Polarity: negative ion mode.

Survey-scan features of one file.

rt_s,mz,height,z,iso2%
14,250.941,3.4e1,-,-
19,302.785,2.9e1,-,-
20,146.896,2.4e1,-,-
23,159.894,5.1e1,-,-
23,302.788,2.8e1,-,-
27,304.788,3.1e1,-,-
29,146.900,2.6e1,-,-
30,144.896,2.4e1,-,-
34,250.943,3.3e1,-,-
40,161.893,3.2e1,-,-
42,102.990,3.2e1,-,-
43,272.957,7.6e2,-,-
43,288.936,5.8e2,-,-
43,402.918,4.2e2,-,-
43,274.958,2.9e2,1,-
43,273.961,2.8e2,-,-
43,114.989,1.1e2,-,-
43,130.984,8.7e1,-,-
43,146.961,6.5e1,-,-
43,132.984,2.5e1,-,-
44,174.956,1.9e2,-,-
45,158.977,4.5e2,-,-
45,160.977,1.0e2,-,-
51,738.943,1.6e2,-,-
51,129.019,3.4e1,-,-
52,565.047,1.5e3,-,-
52,567.056,9.4e1,-,-
54,606.074,5.4e2,1,-
54,362.720,1.9e2,-,-
54,535.039,1.5e2,-,-
54,316.743,1.5e2,-,-
54,126.906,1.4e2,-,-
54,549.057,1.0e2,-,-
54,536.032,5.0e1,-,-
54,563.978,2.7e1,-,-
55,195.050,6.6e2,-,-
55,261.074,1.1e2,-,-
56,536.162,4.1e3,1,-
56,552.163,7.5e2,1,-
56,439.082,5.4e2,-,-
